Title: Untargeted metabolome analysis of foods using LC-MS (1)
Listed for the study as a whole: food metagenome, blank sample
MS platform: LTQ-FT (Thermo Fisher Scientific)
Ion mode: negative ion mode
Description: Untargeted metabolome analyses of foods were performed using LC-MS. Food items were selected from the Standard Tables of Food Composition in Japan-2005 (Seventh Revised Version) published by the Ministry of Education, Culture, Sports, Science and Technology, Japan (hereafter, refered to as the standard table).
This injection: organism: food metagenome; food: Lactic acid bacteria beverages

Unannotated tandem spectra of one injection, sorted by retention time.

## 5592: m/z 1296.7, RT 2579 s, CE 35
> 1134.7 ... 1000
> 1206.6 ... 221
> 1135.7 ... 189
> 1176.7 ... 147
> 1278.7 ... 65
> 1207.7 ... 45
> 1177.8 ... 18
> 1279.7 ... 12
> 1236.6 ... 11

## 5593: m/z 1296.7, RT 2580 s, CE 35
> 1135.7 ... 1000
> 1207.8 ... 191
> 1134.8 ... 156
> 1177.7 ... 121
> 1136.7 ... 119
> 1279.7 ... 72
> 1207.1 ... 52
> 1177.1 ... 41
> 1208.8 ... 17
> 1178.8 ... 12

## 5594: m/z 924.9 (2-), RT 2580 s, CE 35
> 835.2 ... 1000
> 844.2 ... 894
> 907.2 ... 389
> 865.2 ... 242
> 856.6 ... 213
> 855.9 ... 183
> 880.2 ... 154
> 871.5 ... 135
> 870.9 ... 99
> 812.9 ... 68
> 861.7 ... 62
> 826.0 ... 55
> 898.5 ... 53
> 847.6 ... 38
> 826.8 ... 37
> 846.9 ... 37
> 813.6 ... 37
> 862.4 ... 29

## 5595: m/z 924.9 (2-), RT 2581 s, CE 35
> 834.9 ... 1000
> 843.9 ... 676
> 856.0 ... 410
> 907.0 ... 338
> 870.9 ... 195
> 864.9 ... 185
> 879.9 ... 142
> 862.0 ... 73
> 813.0 ... 63
> 898.3 ... 55
> 847.2 ... 44
> 833.8 ... 43
> 894.1 ... 42
> 865.6 ... 38
> 825.9 ... 35
> 871.5 ... 25
> 674.3 ... 23
> 881.4 ... 22

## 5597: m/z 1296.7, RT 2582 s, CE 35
> 1134.7 ... 1000
> 1206.8 ... 234
> 1176.8 ... 88
> 1278.7 ... 36
> 1206.1 ... 13
> 1236.7 ... 10

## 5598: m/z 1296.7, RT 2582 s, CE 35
> 1134.7 ... 1000
> 1206.7 ... 221
> 1135.7 ... 127
> 1176.7 ... 91
> 1278.7 ... 44
> 1207.6 ... 30

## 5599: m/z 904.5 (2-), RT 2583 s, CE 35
> 886.4 ... 1000
> 856.4 ... 552
> 699.6 ... 526
> 882.9 ... 383
> 823.9 ... 351
> 874.5 ... 201
> 757.4 ... 147
> 887.4 ... 139
> 518.4 ... 139
> 547.7 ... 126
> 1048.5 ... 94
> 478.2 ... 91
> 860.1 ... 83
> 847.5 ... 78
> 858.7 ... 74
> 803.6 ... 74
> 761.6 ... 70
> 529.4 ... 63

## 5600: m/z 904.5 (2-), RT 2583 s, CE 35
> 874.8 ... 1000
> 882.6 ... 942
> 886.6 ... 834
> 716.7 ... 803
> 518.5 ... 743
> 424.7 ... 679
> 822.8 ... 614
> 588.3 ... 579
> 771.6 ... 567
> 490.8 ... 559
> 548.2 ... 490
> 814.5 ... 467
> 830.6 ... 417
> 522.4 ... 400
> 786.4 ... 385
> 443.8 ... 347
> 477.4 ... 337
> 854.3 ... 329

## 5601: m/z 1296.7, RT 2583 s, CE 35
> 1135.8 ... 1000
> 1135.2 ... 489
> 1207.7 ... 276
> 1136.6 ... 147
> 1177.7 ... 100
> 1207.1 ... 63
> 1279.7 ... 52
> 1208.7 ... 37
> 1177.1 ... 30
> 1237.7 ... 24
> 1178.7 ... 16
> 1219.6 ... 14
> 1249.7 ... 12

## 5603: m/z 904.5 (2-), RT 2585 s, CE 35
> 874.6 ... 1000
> 886.6 ... 896
> 345.3 ... 746
> 402.4 ... 514
> 774.5 ... 504
> 831.6 ... 482
> 859.8 ... 450
> 727.6 ... 410
> 848.2 ... 397
> 880.4 ... 367
> 363.7 ... 350
> 1151.6 ... 338
> 573.5 ... 329
> 443.2 ... 318
> 787.7 ... 318
> 888.2 ... 313
> 789.5 ... 308
> 864.0 ... 292

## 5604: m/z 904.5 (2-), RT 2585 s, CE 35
> 811.0 ... 1000
> 841.6 ... 730
> 1365.6 ... 725
> 820.1 ... 699
> 886.7 ... 641
> 874.5 ... 577
> 364.4 ... 541
> 725.6 ... 474
> 708.3 ... 423
> 806.1 ... 405
> 772.7 ... 379
> 775.5 ... 372
> 868.1 ... 354
> 477.4 ... 326
> 818.0 ... 291
> 850.4 ... 267
> 363.2 ... 230
> 1770.7 ... 224

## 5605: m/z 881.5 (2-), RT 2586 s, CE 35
> 866.8 ... 1000
> 857.8 ... 318
> 851.8 ... 199
> 539.4 ... 194
> 1223.6 ... 99
> 1205.7 ... 75
> 864.1 ... 70
> 1224.6 ... 63
> 1206.6 ... 59
> 1193.6 ... 56
> 1302.6 ... 46
> 442.4 ... 45
> 1320.5 ... 40
> 540.4 ... 38
> 863.5 ... 35
> 1194.7 ... 33
> 521.3 ... 31
> 872.7 ... 30

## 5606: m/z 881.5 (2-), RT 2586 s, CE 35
> 866.7 ... 1000
> 857.7 ... 344
> 851.5 ... 247
> 539.3 ... 201
> 1223.6 ... 144
> 1205.6 ... 132
> 1193.6 ... 116
> 863.6 ... 84
> 1320.6 ... 60
> 442.4 ... 59
> 1302.6 ... 58
> 1290.5 ... 33
> 1301.7 ... 33
> 819.7 ... 29
> 509.4 ... 27
> 1224.7 ... 26
> 815.7 ... 23
> 522.3 ... 23

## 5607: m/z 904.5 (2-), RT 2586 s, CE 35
> 883.1 ... 1000
> 831.9 ... 931
> 887.8 ... 822
> 885.8 ... 488
> 847.8 ... 386
> 864.1 ... 265
> 779.2 ... 229
> 875.8 ... 186
> 593.3 ... 181
> 1714.2 ... 153
> 482.7 ... 133

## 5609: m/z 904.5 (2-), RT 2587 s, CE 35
> 873.5 ... 1000
> 882.1 ... 861
> 889.0 ... 799
> 754.6 ... 593
> 1418.9 ... 460
> 518.2 ... 397
> 363.5 ... 389
> 874.6 ... 316
> 843.8 ... 302
> 452.5 ... 280
> 858.9 ... 264
> 348.3 ... 255
> 886.9 ... 253
> 872.1 ... 249
> 861.4 ... 233
> 886.0 ... 230
> 364.5 ... 228
> 1261.7 ... 226

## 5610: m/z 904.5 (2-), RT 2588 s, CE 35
> 874.5 ... 1000
> 887.5 ... 766
> 873.5 ... 727
> 886.7 ... 676
> 844.6 ... 658
> 875.5 ... 580
> 663.6 ... 367
> 808.0 ... 346
> 895.6 ... 342
> 869.4 ... 333
> 680.7 ... 317
> 883.6 ... 304
> 609.7 ... 295
> 798.9 ... 274
> 859.8 ... 255
> 1449.1 ... 255
> 857.0 ... 231
> 1486.8 ... 224

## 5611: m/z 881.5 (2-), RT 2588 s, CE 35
> 866.8 ... 1000
> 857.8 ... 291
> 539.4 ... 212
> 852.1 ... 137
> 851.5 ... 107
> 1223.6 ... 106
> 1205.7 ... 87
> 863.7 ... 86
> 1224.7 ... 66
> 1193.6 ... 63
> 1206.7 ... 54
> 442.4 ... 50
> 1194.7 ... 46
> 540.4 ... 39
> 1320.6 ... 39
> 1302.7 ... 36
> 522.4 ... 36
> 1321.6 ... 36

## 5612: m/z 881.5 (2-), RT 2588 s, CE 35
> 866.7 ... 1000
> 857.7 ... 257
> 851.5 ... 213
> 539.3 ... 165
> 1223.6 ... 147
> 1205.6 ... 74
> 1193.7 ... 72
> 863.6 ... 70
> 1224.7 ... 60
> 442.3 ... 49
> 1302.6 ... 38
> 1290.6 ... 32
> 815.8 ... 32
> 1206.6 ... 31
> 852.3 ... 30
> 522.4 ... 29
> 509.4 ... 28
> 872.7 ... 27

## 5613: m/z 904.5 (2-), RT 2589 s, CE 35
> 861.0 ... 1000
> 886.4 ... 924
> 846.3 ... 839
> 890.1 ... 605
> 824.8 ... 502
> 770.9 ... 451
> 1096.8 ... 350
> 1529.6 ... 325
> 887.7 ... 323
> 865.7 ... 226
> 708.9 ... 215
> 840.4 ... 214
> 680.3 ... 214
> 807.0 ... 211
> 1412.4 ... 193
> 518.5 ... 193
> 492.2 ... 149
> 788.3 ... 139

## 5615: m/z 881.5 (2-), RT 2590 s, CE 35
> 866.8 ... 1000
> 857.8 ... 333
> 851.8 ... 267
> 539.4 ... 204
> 1223.6 ... 106
> 863.9 ... 92
> 1205.6 ... 80
> 1206.6 ... 71
> 1224.7 ... 62
> 1193.6 ... 59
> 1194.6 ... 56
> 442.3 ... 55
> 813.8 ... 42
> 540.3 ... 39
> 815.7 ... 38
> 1320.6 ... 37
> 1302.6 ... 37
> 521.3 ... 32

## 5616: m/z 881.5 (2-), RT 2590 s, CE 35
> 866.6 ... 1000
> 857.7 ... 304
> 851.6 ... 227
> 539.3 ... 208
> 1223.6 ... 168
> 863.6 ... 124
> 1193.6 ... 94
> 1205.6 ... 85
> 1302.5 ... 52
> 1320.5 ... 52
> 442.4 ... 50
> 1301.6 ... 43
> 1290.6 ... 39
> 815.6 ... 33
> 509.4 ... 31
> 1224.5 ... 31
> 521.3 ... 29
> 813.6 ... 29

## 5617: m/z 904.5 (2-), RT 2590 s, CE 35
> 806.2 ... 1000
> 874.8 ... 957
> 890.5 ... 765
> 698.4 ... 688
> 881.6 ... 609
> 824.2 ... 485
> 883.4 ... 457
> 874.2 ... 434
> 442.1 ... 414
> 878.1 ... 384
> 875.4 ... 361
> 523.3 ... 351
> 891.2 ... 282
> 785.0 ... 263
> 743.5 ... 247
> 593.5 ... 229
> 870.1 ... 229
> 860.2 ... 201

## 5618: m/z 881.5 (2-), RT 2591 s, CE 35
> 867.0 ... 1000
> 857.9 ... 271
> 851.9 ... 214
> 539.4 ... 168
> 1223.6 ... 86
> 863.9 ... 81
> 1224.6 ... 69
> 872.7 ... 68
> 858.7 ... 68
> 1205.6 ... 63
> 1206.7 ... 61
> 442.4 ... 54
> 1193.6 ... 52
> 540.5 ... 46
> 1194.7 ... 46
> 815.9 ... 38
> 852.7 ... 35
> 1302.6 ... 34

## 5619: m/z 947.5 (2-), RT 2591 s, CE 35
> 881.7 ... 1000
> 872.8 ... 730
> 807.0 ... 537
> 933.6 ... 449
> 929.6 ... 389
> 1887.8 ... 376
> 866.4 ... 301
> 925.6 ... 283
> 825.6 ... 213
> 696.4 ... 193
> 932.8 ... 175
> 902.6 ... 169
> 1290.7 ... 168
> 442.4 ... 149
> 908.6 ... 141
> 794.5 ... 131
> 771.0 ... 125
> 848.1 ... 122

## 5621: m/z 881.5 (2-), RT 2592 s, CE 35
> 866.8 ... 1000
> 867.5 ... 374
> 857.8 ... 284
> 539.4 ... 229
> 851.8 ... 215
> 1223.6 ... 121
> 1224.6 ... 105
> 858.5 ... 104
> 863.8 ... 92
> 872.7 ... 85
> 852.6 ... 74
> 1205.7 ... 73
> 1193.6 ... 73
> 442.3 ... 71
> 1206.6 ... 65
> 1194.7 ... 64
> 540.4 ... 57
> 1321.6 ... 49

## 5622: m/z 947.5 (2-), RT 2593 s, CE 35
> 643.3 ... 1000
> 923.6 ... 778
> 1324.0 ... 612
> 866.7 ... 576
> 928.9 ... 545
> 908.3 ... 368
> 875.0 ... 368
> 1597.8 ... 339
> 860.1 ... 312
> 1223.9 ... 302
> 734.0 ... 298
> 932.1 ... 292
> 929.8 ... 275
> 863.5 ... 253
> 1771.7 ... 234
> 785.6 ... 232
> 861.6 ... 225
> 857.8 ... 179

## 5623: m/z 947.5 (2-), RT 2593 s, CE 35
> 917.4 ... 1000
> 866.7 ... 896
> 926.4 ... 716
> 925.1 ... 699
> 827.6 ... 652
> 881.9 ... 621
> 916.0 ... 486
> 929.5 ... 416
> 785.8 ... 345
> 1764.1 ... 316
> 1336.9 ... 304
> 832.6 ... 268
> 1850.8 ... 267
> 930.2 ... 247
> 1624.2 ... 190
> 727.5 ... 181
> 474.2 ... 116
> 857.6 ... 104

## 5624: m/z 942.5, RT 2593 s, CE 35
> 924.5 ... 1000
> 923.7 ... 676
> 906.6 ... 143
> 468.4 ... 112
> 925.5 ... 28
> 905.8 ... 27
> 469.4 ... 21
> 486.6 ... 20
> 810.4 ... 20
> 907.4 ... 18
> 713.5 ... 15
> 357.2 ... 15
> 566.5 ... 14
> 809.4 ... 14
> 339.3 ... 14
> 812.7 ... 13
> 454.3 ... 13
> 697.6 ... 12

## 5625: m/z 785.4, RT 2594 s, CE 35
> 755.5 ... 1000
> 541.4 ... 170
> 767.5 ... 150
> 485.4 ... 98
> 511.4 ... 89
> 468.4 ... 32
> 737.6 ... 30
> 486.4 ... 24
> 316.3 ... 23
> 241.2 ... 19
> 738.5 ... 16
> 298.2 ... 15
> 768.5 ... 14
> 756.5 ... 12

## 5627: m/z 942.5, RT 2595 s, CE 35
> 924.5 ... 1000
> 923.6 ... 283
> 906.4 ... 246
> 468.4 ... 45
> 566.3 ... 28
> 925.4 ... 27
> 907.4 ... 17
> 454.3 ... 16
> 869.1 ... 14
> 486.4 ... 12

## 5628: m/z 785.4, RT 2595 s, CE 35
> 755.5 ... 1000
> 767.5 ... 183
> 541.4 ... 177
> 485.3 ... 106
> 511.4 ... 98
> 486.3 ... 37
> 737.4 ... 19
> 241.2 ... 18
> 316.3 ... 17
> 468.4 ... 16
> 738.5 ... 15
> 768.5 ... 12

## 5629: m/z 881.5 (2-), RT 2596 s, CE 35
> 866.8 ... 1000
> 857.9 ... 274
> 867.6 ... 243
> 851.9 ... 222
> 539.3 ... 208
> 863.8 ... 99
> 1223.6 ... 94
> 1224.6 ... 82
> 872.7 ... 76
> 1205.6 ... 76
> 858.6 ... 67
> 540.4 ... 66
> 1193.6 ... 58
> 442.4 ... 48
> 1194.7 ... 48
> 1206.6 ... 45
> 1320.6 ... 45
> 1302.7 ... 44

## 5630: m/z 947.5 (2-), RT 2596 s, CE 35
> 917.1 ... 1000
> 872.9 ... 593
> 882.8 ... 515
> 866.9 ... 514
> 857.5 ... 487
> 881.7 ... 481
> 716.7 ... 481
> 931.3 ... 465
> 899.0 ... 464
> 827.4 ... 461
> 830.2 ... 459
> 930.0 ... 381
> 916.4 ... 353
> 858.2 ... 304
> 596.7 ... 274
> 1764.0 ... 274
> 1763.3 ... 246
> 1206.0 ... 221

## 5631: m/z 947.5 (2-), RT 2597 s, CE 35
> 889.9 ... 1000
> 785.6 ... 708
> 922.9 ... 386
> 857.6 ... 380
> 903.5 ... 364
> 916.9 ... 363
> 766.7 ... 305
> 895.1 ... 301
> 929.0 ... 270
> 930.2 ... 257
> 917.8 ... 240
> 720.3 ... 232
> 933.0 ... 205
> 813.8 ... 204
> 682.4 ... 182
> 904.7 ... 159
> 712.7 ... 154
> 1223.4 ... 149

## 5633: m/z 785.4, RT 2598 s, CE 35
> 755.5 ... 1000
> 541.4 ... 206
> 767.4 ... 160
> 511.4 ... 96
> 485.3 ... 91
> 486.4 ... 27
> 241.2 ... 26
> 768.5 ... 21
> 468.4 ... 21
> 737.5 ... 14
> 316.2 ... 14
> 738.6 ... 11

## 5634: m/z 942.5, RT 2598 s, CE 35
> 924.5 ... 1000
> 906.5 ... 188
> 923.7 ... 184
> 468.3 ... 15
> 907.7 ... 15
> 812.1 ... 13
> 810.7 ... 12
> 925.7 ... 11

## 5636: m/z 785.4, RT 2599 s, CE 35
> 755.5 ... 1000
> 756.5 ... 705
> 541.4 ... 299
> 767.5 ... 199
> 485.4 ... 132
> 511.4 ... 129
> 768.5 ... 125
> 542.4 ... 88
> 486.3 ... 72
> 512.5 ... 54
> 316.2 ... 44
> 241.2 ... 36
> 468.3 ... 28
> 298.2 ... 24
> 769.5 ... 16
> 737.6 ... 14
> 738.6 ... 12
> 757.3 ... 11

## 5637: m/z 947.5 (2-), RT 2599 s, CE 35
> 785.6 ... 1000
> 887.5 ... 875
> 933.2 ... 615
> 929.7 ... 610
> 923.2 ... 542
> 929.0 ... 482
> 858.0 ... 449
> 834.5 ... 329
> 902.1 ... 269
> 903.6 ... 245
> 925.6 ... 238
> 947.1 ... 235
> 871.6 ... 229
> 827.7 ... 215
> 874.4 ... 203
> 906.6 ... 174
> 1576.0 ... 172
> 840.8 ... 165

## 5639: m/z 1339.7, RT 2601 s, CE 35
> 1224.7 ... 1000
> 1223.9 ... 333
> 1193.6 ... 80
> 1205.6 ... 72
> 1295.7 ... 46
> 1321.5 ... 43
> 1206.7 ... 41
> 1069.6 ... 33
> 956.6 ... 14
> 973.4 ... 13
> 1039.7 ... 12
> 955.5 ... 10

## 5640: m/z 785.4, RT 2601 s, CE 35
> 755.5 ... 1000
> 756.5 ... 561
> 541.4 ... 260
> 767.5 ... 169
> 485.3 ... 130
> 511.4 ... 128
> 768.5 ... 115
> 542.4 ... 79
> 486.5 ... 62
> 316.3 ... 30
> 512.4 ... 27
> 241.2 ... 25
> 737.6 ... 16
> 468.2 ... 15
> 523.3 ... 13
> 298.2 ... 12
> 738.5 ... 12
> 769.5 ... 11

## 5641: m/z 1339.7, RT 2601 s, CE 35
> 1224.6 ... 1000
> 1225.7 ... 613
> 1223.7 ... 151
> 1205.6 ... 71
> 1206.6 ... 65
> 1321.6 ... 46
> 1194.7 ... 44
> 1193.7 ... 38
> 1322.6 ... 30
> 1296.6 ... 24
> 1207.7 ... 22
> 1295.7 ... 22
> 1069.6 ... 22
> 1070.7 ... 16
> 973.6 ... 14
> 762.5 ... 13
> 1176.7 ... 12
> 1309.5 ... 10

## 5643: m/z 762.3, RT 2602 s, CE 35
> 718.4 ... 1000
> 654.4 ... 126
> 698.4 ... 47
> 674.4 ... 24
> 744.5 ... 20
> 470.4 ... 14
> 514.2 ... 13

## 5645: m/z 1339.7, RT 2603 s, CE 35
> 1224.6 ... 1000
> 1223.8 ... 268
> 1205.6 ... 81
> 1193.6 ... 66
> 1206.7 ... 59
> 1321.7 ... 54
> 1295.8 ... 24
> 1194.7 ... 22
> 1069.6 ... 17
> 955.5 ... 16
> 973.6 ... 12
> 1176.7 ... 11
> 762.5 ... 11
> 1309.8 ... 11

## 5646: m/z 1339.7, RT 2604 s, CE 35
> 1224.6 ... 1000
> 1225.7 ... 428
> 1223.8 ... 151
> 1206.6 ... 67
> 1205.6 ... 58
> 1193.6 ... 53
> 1321.6 ... 44
> 1194.6 ... 34
> 1295.6 ... 25
> 1322.7 ... 21
> 1296.7 ... 14
> 1207.7 ... 13
> 973.6 ... 13
> 1070.6 ... 13
> 1069.6 ... 12
> 956.6 ... 12

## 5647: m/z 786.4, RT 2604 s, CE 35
> 755.5 ... 1000
> 756.5 ... 624
> 541.4 ... 230
> 767.5 ... 178
> 485.3 ... 159
> 768.5 ... 120
> 511.4 ... 104
> 486.3 ... 79
> 542.5 ... 71
> 512.4 ... 46
> 316.3 ... 35
> 241.1 ... 33
> 468.5 ... 28
> 738.5 ... 24
> 737.5 ... 16
> 298.3 ... 13
> 467.6 ... 12
> 639.5 ... 10

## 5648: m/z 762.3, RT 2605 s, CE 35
> 718.4 ... 1000
> 654.5 ... 98
> 698.5 ... 45
> 674.5 ... 20
> 470.3 ... 16
> 744.6 ... 13

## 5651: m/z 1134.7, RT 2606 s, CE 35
> 730.5 ... 1000
> 758.5 ... 499
> 354.3 ... 126
> 503.3 ... 89
> 843.6 ... 79
> 520.4 ... 75
> 517.3 ... 61
> 630.6 ... 53
> 921.7 ... 49
> 613.5 ... 46
> 740.7 ... 29
> 876.7 ... 24
> 741.6 ... 24
> 959.6 ... 21
> 1117.5 ... 20
> 652.3 ... 19
> 1028.8 ... 18
> 633.5 ... 17

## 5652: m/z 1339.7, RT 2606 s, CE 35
> 1224.6 ... 1000
> 1223.8 ... 249
> 1205.6 ... 79
> 1193.6 ... 64
> 1321.6 ... 53
> 1206.6 ... 51
> 1295.6 ... 43
> 1194.5 ... 30
> 1069.6 ... 21
> 1320.8 ... 21
> 1176.5 ... 17
> 1086.8 ... 13
> 943.4 ... 13
> 955.7 ... 12
> 877.3 ... 11

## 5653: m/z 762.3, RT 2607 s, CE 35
> 718.4 ... 1000
> 654.5 ... 88
> 698.5 ... 52
> 674.4 ... 18
> 744.4 ... 16
> 514.3 ... 14

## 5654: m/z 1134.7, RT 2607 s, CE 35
> 730.5 ... 1000
> 758.5 ... 435
> 731.5 ... 337
> 759.6 ... 153
> 354.3 ... 126
> 503.3 ... 68
> 520.4 ... 67
> 843.6 ... 67
> 613.5 ... 55
> 517.4 ... 52
> 741.6 ... 28
> 844.5 ... 27
> 355.3 ... 26
> 630.5 ... 26
> 921.6 ... 25
> 392.3 ... 23
> 504.3 ... 23
> 1117.6 ... 23

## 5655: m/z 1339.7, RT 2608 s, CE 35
> 1224.7 ... 1000
> 1225.6 ... 661
> 1224.1 ... 478
> 1205.7 ... 99
> 1206.7 ... 82
> 1193.6 ... 75
> 1194.6 ... 69
> 1321.6 ... 51
> 1322.6 ... 29
> 1296.6 ... 26
> 1069.7 ... 25
> 1295.7 ... 25
> 762.6 ... 20
> 955.7 ... 16
> 1176.5 ... 15
> 517.5 ... 13
> 973.5 ... 13
> 943.7 ... 11

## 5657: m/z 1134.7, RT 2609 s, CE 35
> 730.6 ... 1000
> 758.5 ... 457
> 354.4 ... 109
> 843.6 ... 83
> 503.3 ... 71
> 520.4 ... 68
> 517.4 ... 43
> 613.5 ... 42
> 921.6 ... 32
> 630.5 ... 31
> 1116.6 ... 23
> 740.5 ... 20
> 959.6 ... 19
> 1117.6 ... 19
> 652.6 ... 18
> 741.5 ... 17
> 392.5 ... 14
> 686.6 ... 11

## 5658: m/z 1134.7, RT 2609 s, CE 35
> 730.5 ... 1000
> 758.5 ... 497
> 731.5 ... 358
> 759.5 ... 164
> 354.3 ... 130
> 613.5 ... 64
> 843.5 ... 55
> 517.5 ... 52
> 503.5 ... 52
> 520.5 ... 50
> 630.4 ... 43
> 921.7 ... 31
> 844.6 ... 28
> 1117.5 ... 28
> 741.5 ... 23
> 959.6 ... 22
> 392.4 ... 21
> 518.4 ... 19

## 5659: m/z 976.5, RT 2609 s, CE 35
> 776.5 ... 1000
> 534.5 ... 809
> 946.6 ... 535
> 551.4 ... 309
> 958.6 ... 279
> 959.6 ... 199
> 517.5 ... 164
> 662.5 ... 70
> 411.3 ... 68
> 324.3 ... 63
> 441.4 ... 51
> 437.3 ... 24
> 759.6 ... 20
> 679.5 ... 20
> 885.8 ... 20
> 915.7 ... 17
> 777.5 ... 16
> 947.5 ... 16

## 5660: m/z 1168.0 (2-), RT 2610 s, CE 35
> 1069.2 ... 1000
> 997.2 ... 485
> 1006.2 ... 377
> 1078.2 ... 339
> 1018.1 ... 212
> 1060.0 ... 150
> 1027.2 ... 131
> 1150.0 ... 80
> 1047.2 ... 77
> 1971.4 ... 72
> 1060.7 ... 68
> 1054.1 ... 68
> 907.0 ... 65
> 1137.0 ... 53
> 988.0 ... 49
> 1018.8 ... 48
> 1051.3 ... 45
> 1063.3 ... 39

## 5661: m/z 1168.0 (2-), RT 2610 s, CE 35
> 1968.6 ... 1000
> 1069.0 ... 390
> 997.0 ... 347
> 1078.0 ... 151
> 1974.8 ... 135
> 1060.2 ... 128
> 1988.4 ... 113
> 1006.0 ... 109
> 1047.0 ... 96
> 1149.9 ... 93
> 1027.1 ... 69
> 946.0 ... 53
> 843.9 ... 46
> 1048.0 ... 43
> 823.5 ... 41
> 901.0 ... 38
> 987.7 ... 33
> 1018.0 ... 31

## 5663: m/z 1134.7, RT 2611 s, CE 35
> 730.5 ... 1000
> 758.5 ... 563
> 354.3 ... 128
> 503.5 ... 89
> 517.4 ... 77
> 520.5 ... 66
> 843.6 ... 66
> 630.5 ... 49
> 613.6 ... 47
> 921.6 ... 36
> 741.5 ... 31
> 959.5 ... 26
> 652.4 ... 22
> 876.6 ... 22
> 1116.7 ... 20
> 686.5 ... 20
> 1117.5 ... 19
> 1073.8 ... 17

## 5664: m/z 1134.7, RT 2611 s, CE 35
> 730.5 ... 1000
> 758.5 ... 515
> 731.6 ... 342
> 759.5 ... 179
> 354.3 ... 119
> 843.6 ... 76
> 517.4 ... 69
> 503.4 ... 60
> 520.3 ... 54
> 613.5 ... 48
> 921.6 ... 47
> 741.6 ... 43
> 630.6 ... 34
> 959.5 ... 29
> 844.6 ... 29
> 922.5 ... 22
> 336.2 ... 19
> 1116.6 ... 18

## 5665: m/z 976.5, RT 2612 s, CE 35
> 776.5 ... 1000
> 534.4 ... 819
> 946.7 ... 662
> 958.6 ... 333
> 551.4 ... 283
> 959.6 ... 276
> 517.3 ... 160
> 662.5 ... 70
> 411.4 ... 69
> 324.2 ... 62
> 441.3 ... 62
> 679.4 ... 31
> 437.3 ... 26
> 941.6 ... 19
> 651.4 ... 16
> 393.4 ... 16
> 644.6 ... 16
> 548.2 ... 14

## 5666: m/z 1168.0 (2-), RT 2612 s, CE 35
> 1069.1 ... 1000
> 997.1 ... 557
> 1006.0 ... 403
> 1018.2 ... 335
> 1078.2 ... 315
> 1060.2 ... 302
> 1069.7 ... 242
> 1027.1 ... 213
> 1150.2 ... 134
> 1006.6 ... 121
> 1047.2 ... 106
> 1054.1 ... 69
> 835.1 ... 68
> 907.0 ... 56
> 1009.1 ... 53
> 988.0 ... 48
> 1137.0 ... 42
> 856.1 ... 34
